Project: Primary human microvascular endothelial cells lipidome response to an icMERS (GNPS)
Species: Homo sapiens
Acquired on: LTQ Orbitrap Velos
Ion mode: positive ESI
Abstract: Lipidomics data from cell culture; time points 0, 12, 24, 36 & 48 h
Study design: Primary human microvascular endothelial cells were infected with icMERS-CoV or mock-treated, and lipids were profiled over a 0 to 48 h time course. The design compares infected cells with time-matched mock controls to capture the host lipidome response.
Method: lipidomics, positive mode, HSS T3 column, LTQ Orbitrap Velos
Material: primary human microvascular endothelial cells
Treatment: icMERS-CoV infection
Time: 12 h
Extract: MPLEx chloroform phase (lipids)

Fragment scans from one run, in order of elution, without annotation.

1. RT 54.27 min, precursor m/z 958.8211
255.277 (20), 283.300 (25), 307.257 (81), 308.296 (62), 309.362 (49), 369.044 (22), 383.659 (18), 598.843 (18), 619.650 (17), 628.306 (19), 667.637 (18), 818.633 (18), 864.793 (16), 884.914 (22), 899.072 (17), 928.443 (24), 940.720 (100), 941.831 (46)

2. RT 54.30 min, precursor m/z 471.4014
89.029 (3), 134.981 (36), 183.180 (2), 201.201 (5), 247.108 (29), 357.887 (3), 359.241 (100)

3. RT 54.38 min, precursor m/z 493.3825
109.126 (7), 123.095 (8), 151.116 (13), 193.203 (9), 195.201 (4), 223.133 (11), 255.257 (10), 381.326 (100), 382.315 (11), 435.456 (5), 437.432 (6), 448.444 (22), 449.535 (4), 457.513 (15), 475.537 (84)

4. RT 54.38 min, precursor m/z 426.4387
179.000 (89), 180.980 (41), 194.996 (100), 210.990 (43), 213.007 (27), 229.000 (28), 247.062 (100), 261.079 (36), 263.057 (85), 265.074 (81), 279.052 (26), 279.086 (40), 281.067 (34), 296.330 (28), 300.324 (69), 375.041 (22), 396.417 (68), 408.419 (26)

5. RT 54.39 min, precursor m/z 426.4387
179.011 (29), 195.006 (12), 246.933 (39), 259.087 (49), 261.099 (52), 272.293 (10), 277.137 (10), 279.131 (18), 300.375 (21), 328.361 (10), 329.141 (54), 347.147 (15), 371.317 (11), 384.433 (13), 396.456 (31), 398.407 (16), 408.398 (100), 409.472 (60)

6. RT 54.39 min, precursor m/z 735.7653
124.999 (5), 184.072 (100), 185.076 (10), 186.077 (4), 368.387 (71), 369.390 (69)

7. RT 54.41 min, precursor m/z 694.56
184.073 (100), 185.076 (27), 186.077 (12), 694.562 (4)

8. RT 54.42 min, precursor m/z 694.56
184.089 (100), 185.051 (31), 186.047 (12)

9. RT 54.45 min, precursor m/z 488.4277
159.177 (4), 163.159 (3), 193.083 (2), 348.336 (3), 362.362 (12), 401.128 (2), 430.390 (2), 432.319 (5), 437.381 (2), 470.566 (19), 471.426 (100)

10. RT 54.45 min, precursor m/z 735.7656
184.072 (72), 185.076 (10), 186.077 (2), 368.387 (100)

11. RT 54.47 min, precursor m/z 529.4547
189.107 (3), 217.080 (15), 221.223 (2), 235.255 (4), 263.300 (4), 291.346 (3), 403.396 (5), 445.435 (3), 455.548 (2), 466.694 (4), 471.670 (4), 473.311 (6), 483.500 (4), 510.415 (3), 511.542 (100), 512.582 (9)

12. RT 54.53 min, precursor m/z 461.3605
83.088 (8), 85.118 (43), 99.094 (42), 141.100 (84), 149.082 (12), 155.205 (71), 167.109 (3), 191.106 (3), 289.129 (100), 301.022 (2), 303.087 (86), 307.154 (45), 321.164 (35), 349.394 (2), 405.365 (5)

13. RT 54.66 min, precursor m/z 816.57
184.051 (17), 550.348 (3), 629.575 (3), 630.938 (8), 631.594 (100), 675.543 (48)

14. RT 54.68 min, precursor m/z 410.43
284.312 (39), 352.413 (27), 368.390 (42), 392.379 (100), 393.385 (27)

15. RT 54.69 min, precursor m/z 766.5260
124.999 (3), 184.073 (100), 203.179 (2), 339.288 (13), 625.517 (20)

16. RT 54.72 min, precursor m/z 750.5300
93.069 (5), 95.085 (4), 105.069 (4), 107.085 (4), 119.085 (4), 133.100 (4), 184.073 (26), 185.076 (9), 186.077 (8), 266.283 (6), 267.286 (7), 361.271 (5), 364.259 (15), 365.263 (20), 366.265 (10), 385.272 (51), 386.275 (100), 387.278 (73)

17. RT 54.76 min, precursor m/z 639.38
307.108 (5), 363.170 (38), 419.233 (18), 471.191 (33), 475.295 (3), 527.253 (91), 583.316 (100), 639.378 (37)

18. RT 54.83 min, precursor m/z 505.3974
109.141 (5), 137.102 (4), 151.167 (3), 221.178 (5), 239.175 (3), 253.186 (3), 349.426 (3), 377.434 (3), 379.372 (3), 403.467 (3), 407.396 (5), 445.448 (3), 447.438 (5), 449.406 (15), 459.386 (4), 487.461 (100), 488.524 (14), 496.974 (3)

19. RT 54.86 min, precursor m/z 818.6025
184.023 (100), 633.629 (23), 677.587 (11), 759.601 (11)

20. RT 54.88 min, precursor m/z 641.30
249.154 (2), 267.243 (35), 309.294 (60), 310.328 (3), 340.000 (17), 421.246 (3), 477.409 (2), 501.059 (3), 528.387 (2), 529.364 (7), 583.648 (3), 584.404 (20), 585.370 (94), 622.556 (11), 624.055 (100), 625.910 (2)

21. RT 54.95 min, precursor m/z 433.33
85.118 (42), 99.111 (24), 109.134 (5), 123.144 (7), 127.069 (66), 141.109 (76), 149.035 (22), 177.181 (4), 191.201 (7), 275.091 (100), 289.115 (96), 293.167 (39), 307.205 (24), 321.190 (8), 375.393 (9), 397.480 (5), 415.432 (55), 416.410 (7)

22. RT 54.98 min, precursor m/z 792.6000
184.065 (27), 605.639 (2), 606.635 (3), 607.628 (17), 651.607 (100), 652.280 (2), 734.647 (4)

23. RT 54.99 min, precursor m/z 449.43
141.099 (21), 225.152 (17), 239.183 (18), 253.236 (18), 267.224 (28), 281.237 (24), 290.167 (14), 291.192 (23), 295.242 (24), 309.302 (34), 323.280 (25), 337.295 (18), 351.360 (19), 365.323 (29), 379.328 (19), 393.347 (16), 403.446 (14), 431.426 (100)

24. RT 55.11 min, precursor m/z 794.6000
184.042 (100), 185.033 (19), 186.036 (5), 527.431 (2), 611.527 (10), 651.612 (4), 652.595 (8), 653.581 (57), 735.514 (58)

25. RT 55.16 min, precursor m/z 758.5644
184.058 (100), 574.555 (5), 575.524 (2), 697.631 (4), 698.562 (34), 699.530 (19)

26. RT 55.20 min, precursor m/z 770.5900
184.035 (100), 185.058 (24), 186.068 (10), 629.520 (9), 647.533 (3), 711.559 (2), 727.565 (44)

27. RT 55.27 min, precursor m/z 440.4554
366.420 (11), 383.222 (4), 384.205 (18), 385.129 (3), 422.475 (100), 423.303 (8)

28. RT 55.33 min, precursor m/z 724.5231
361.318 (29), 364.268 (100), 583.512 (3), 706.560 (16)

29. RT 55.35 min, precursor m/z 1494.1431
734.650 (94), 735.613 (83), 748.623 (13), 749.650 (14), 760.661 (100), 761.624 (95), 774.667 (15), 775.639 (16), 917.698 (5), 918.672 (5), 943.654 (5), 944.713 (6), 1436.084 (10)

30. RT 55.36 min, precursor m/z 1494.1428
734.707 (91), 735.653 (20), 748.695 (14), 749.702 (3), 760.695 (100), 761.643 (22), 774.695 (14), 775.703 (3), 917.718 (6), 943.722 (6), 1435.194 (5), 1436.273 (2)

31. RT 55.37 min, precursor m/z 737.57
124.999 (3), 184.073 (100), 185.076 (36), 186.077 (27), 187.081 (3)

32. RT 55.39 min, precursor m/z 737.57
184.065 (100), 185.063 (43), 186.052 (28), 187.066 (3)

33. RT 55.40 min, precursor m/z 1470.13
734.733 (61), 735.714 (100), 736.663 (53), 748.686 (8), 749.711 (15), 750.700 (8), 917.881 (2), 918.809 (5), 919.813 (4), 1411.171 (4)

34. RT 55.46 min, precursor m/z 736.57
124.999 (3), 184.073 (100), 185.076 (25), 186.077 (10)

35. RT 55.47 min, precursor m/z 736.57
184.115 (100), 185.083 (28), 186.100 (11)

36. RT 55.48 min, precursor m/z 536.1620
147.065 (16), 149.044 (45), 167.055 (5), 221.084 (14), 223.063 (11), 225.042 (3), 239.094 (4), 281.050 (100), 299.061 (62), 326.965 (13), 341.016 (16), 344.975 (15), 355.069 (3), 359.027 (10), 415.035 (48), 503.106 (2)

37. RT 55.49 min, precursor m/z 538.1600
147.065 (30), 149.044 (80), 151.041 (23), 221.083 (19), 223.064 (13), 281.050 (89), 282.051 (42), 283.047 (100), 299.060 (56), 300.061 (25), 301.058 (68), 328.962 (22), 343.014 (22), 346.972 (24), 361.024 (11), 415.034 (11), 416.035 (14), 417.033 (80)

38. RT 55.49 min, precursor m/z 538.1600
281.103 (7), 282.094 (4), 283.057 (9), 505.068 (38), 519.859 (2), 521.110 (100)

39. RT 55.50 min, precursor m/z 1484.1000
716.472 (18), 718.701 (100), 722.603 (26), 730.661 (14), 734.730 (19), 736.456 (11), 749.721 (24), 750.705 (10), 762.664 (13), 764.622 (16), 766.730 (80), 768.538 (65), 789.728 (13), 819.788 (12), 899.853 (10), 1099.414 (19), 1425.282 (12), 1466.142 (11)

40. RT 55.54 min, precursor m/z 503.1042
147.065 (43), 149.044 (100), 167.055 (12), 221.083 (27), 233.118 (3), 239.094 (10), 264.266 (2), 281.050 (98), 299.060 (66), 326.965 (36), 341.016 (25), 344.975 (39), 359.027 (18), 399.007 (2), 415.035 (60)

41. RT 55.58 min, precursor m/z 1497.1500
734.651 (44), 735.626 (93), 736.607 (81), 737.595 (30), 748.631 (6), 749.679 (13), 750.637 (13), 760.657 (41), 761.647 (98), 762.632 (100), 763.625 (40), 774.697 (6), 775.645 (13), 776.704 (15), 777.634 (7), 919.684 (6), 945.712 (7), 1438.060 (12)

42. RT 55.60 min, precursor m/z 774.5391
91.054 (7), 93.069 (8), 95.085 (6), 105.069 (7), 107.085 (5), 117.069 (4), 119.085 (7), 121.101 (4), 131.085 (6), 133.101 (5), 145.101 (5), 184.073 (80), 185.076 (16), 186.077 (4), 198.088 (12), 292.299 (14), 385.272 (100), 390.275 (25)

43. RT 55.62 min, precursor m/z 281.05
149.052 (5), 150.063 (12), 151.084 (19), 164.189 (6), 165.084 (4), 167.156 (5), 181.123 (8), 191.840 (5), 205.191 (36), 206.204 (34), 207.135 (100), 220.973 (4), 225.052 (3), 235.299 (4), 254.741 (3), 263.195 (46), 264.242 (10), 267.016 (4)

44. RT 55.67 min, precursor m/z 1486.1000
718.707 (97), 720.737 (4), 732.677 (11), 744.632 (3), 767.506 (4), 768.772 (100), 769.916 (4), 770.770 (2), 782.626 (15), 901.865 (8), 934.019 (3), 951.673 (17), 1105.600 (3), 1425.323 (4), 1427.353 (2)

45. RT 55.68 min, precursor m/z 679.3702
305.312 (22), 322.021 (42), 323.326 (94), 623.359 (20), 659.575 (3), 660.788 (4), 662.253 (100)

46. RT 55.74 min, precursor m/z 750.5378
266.301 (4), 361.287 (20), 362.316 (2), 364.287 (100), 365.269 (3), 387.339 (47), 390.267 (90), 609.553 (22), 732.605 (28)

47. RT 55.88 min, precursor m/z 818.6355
184.040 (71), 552.353 (6), 631.592 (4), 632.633 (6), 633.595 (52), 677.569 (100), 758.547 (3), 759.563 (12), 760.602 (24)

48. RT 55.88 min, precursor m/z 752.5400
121.100 (6), 139.970 (6), 184.072 (15), 267.286 (7), 361.272 (42), 362.275 (52), 363.279 (35), 364.260 (13), 365.259 (20), 387.287 (39), 388.291 (100), 389.295 (70), 390.279 (11), 391.277 (13), 392.281 (8), 577.613 (7), 611.491 (7), 734.535 (12)

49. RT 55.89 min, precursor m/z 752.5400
361.281 (15), 362.311 (21), 363.331 (17), 364.281 (55), 365.263 (73), 366.264 (32), 387.324 (14), 388.308 (32), 389.346 (26), 390.308 (61), 391.289 (100), 392.284 (58), 583.721 (4), 610.604 (3), 611.542 (26), 733.828 (4), 734.617 (59), 735.704 (7)

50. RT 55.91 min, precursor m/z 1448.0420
361.237 (8), 364.214 (21), 583.481 (9), 706.504 (4), 724.505 (100), 946.689 (23)

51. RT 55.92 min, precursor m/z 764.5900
124.999 (4), 184.073 (100), 185.076 (42), 186.077 (45), 187.081 (9)

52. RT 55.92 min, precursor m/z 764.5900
184.064 (100), 185.055 (46), 186.066 (54), 187.050 (12), 188.113 (2), 623.620 (3), 721.533 (3)

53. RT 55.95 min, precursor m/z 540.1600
147.065 (25), 149.044 (61), 151.041 (45), 281.050 (33), 282.050 (26), 283.047 (100), 284.048 (36), 285.044 (45), 299.061 (20), 300.061 (17), 301.058 (66), 302.058 (25), 303.055 (29), 328.962 (17), 343.013 (16), 346.972 (20), 348.970 (17), 419.030 (50)

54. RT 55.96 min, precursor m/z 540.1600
282.113 (2), 283.064 (9), 284.056 (3), 285.165 (4), 301.075 (2), 506.236 (3), 507.158 (35), 523.125 (100)

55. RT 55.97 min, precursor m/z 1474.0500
364.268 (21), 390.365 (12), 706.643 (51), 716.685 (7), 720.763 (7), 724.661 (34), 725.289 (8), 750.553 (100), 760.726 (9), 768.626 (58), 782.740 (13), 941.830 (10), 972.805 (11), 1203.279 (7), 1203.964 (9), 1286.104 (15), 1415.338 (9), 1456.051 (11)

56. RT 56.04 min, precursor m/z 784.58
184.084 (91), 599.547 (3), 600.562 (14), 601.579 (7), 723.707 (11), 724.593 (100), 725.577 (47)

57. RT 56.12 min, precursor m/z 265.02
248.987 (3), 249.995 (1), 265.019 (100)

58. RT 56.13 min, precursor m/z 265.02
123.139 (10), 133.095 (5), 135.152 (11), 149.154 (11), 151.126 (4), 153.156 (6), 163.101 (7), 177.226 (8), 181.187 (7), 189.195 (5), 191.242 (10), 205.124 (12), 207.168 (10), 219.201 (6), 223.058 (4), 246.246 (8), 247.300 (100), 255.069 (7)

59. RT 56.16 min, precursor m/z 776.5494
292.305 (2), 386.341 (2), 387.302 (36), 388.291 (2), 390.243 (100), 391.238 (6), 392.258 (3), 591.533 (5), 635.552 (25), 758.601 (14)

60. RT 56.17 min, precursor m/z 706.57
184.058 (100), 266.316 (51), 268.283 (3), 420.363 (3)

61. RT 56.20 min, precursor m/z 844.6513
184.031 (12), 658.707 (3), 659.702 (100), 703.683 (10), 785.679 (4), 786.773 (21)

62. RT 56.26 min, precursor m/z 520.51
252.268 (12), 256.263 (2), 264.267 (100), 282.278 (20), 502.497 (4), 520.504 (7)

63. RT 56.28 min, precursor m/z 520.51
252.299 (2), 256.312 (5), 264.285 (100), 265.024 (3), 282.291 (10), 490.529 (15), 502.488 (90)

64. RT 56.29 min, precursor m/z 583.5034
203.188 (3), 269.157 (5), 279.249 (23), 285.277 (2), 471.380 (7), 491.465 (5), 509.581 (2), 527.376 (100), 547.606 (2), 565.496 (16)

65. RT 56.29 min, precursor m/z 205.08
126.951 (63), 145.958 (56), 165.031 (68), 192.979 (100), 194.996 (94), 202.172 (69)

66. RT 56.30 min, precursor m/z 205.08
99.115 (2), 135.129 (5), 149.090 (100), 163.163 (2), 164.035 (4), 187.212 (9), 194.224 (4), 195.023 (12)

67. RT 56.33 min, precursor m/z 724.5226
361.368 (29), 364.292 (100), 364.918 (3), 583.622 (3), 706.652 (16)

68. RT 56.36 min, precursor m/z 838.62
184.069 (71), 185.040 (17), 186.027 (6), 653.581 (100)

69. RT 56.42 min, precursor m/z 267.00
95.085 (42), 97.100 (27), 98.096 (41), 249.987 (100), 250.983 (79)

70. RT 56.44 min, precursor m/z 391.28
71.056 (15), 149.002 (100), 167.029 (22), 261.208 (13), 278.046 (3), 279.153 (98), 292.308 (32), 293.302 (85), 373.365 (12), 374.063 (2)

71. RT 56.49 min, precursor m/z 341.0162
109.101 (1), 152.849 (1), 215.044 (1), 227.898 (1), 264.009 (1), 287.130 (1), 324.985 (27), 325.987 (2), 337.931 (1), 341.016 (100)

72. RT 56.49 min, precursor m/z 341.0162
70.921 (4), 81.082 (5), 137.122 (10), 155.042 (4), 159.122 (3), 173.095 (3), 177.150 (3), 181.153 (3), 201.200 (4), 229.004 (3), 245.202 (5), 281.211 (14), 295.676 (3), 298.317 (5), 323.280 (38), 325.071 (97), 326.037 (100), 327.029 (12)

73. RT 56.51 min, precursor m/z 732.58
184.056 (100), 266.309 (9), 292.295 (16), 577.614 (5), 591.576 (3)

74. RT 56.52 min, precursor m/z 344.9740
171.167 (3), 182.228 (5), 219.116 (7), 231.248 (9), 247.139 (9), 257.279 (16), 261.302 (8), 285.248 (4), 287.311 (6), 288.353 (6), 299.290 (39), 303.209 (7), 309.185 (14), 327.240 (100)
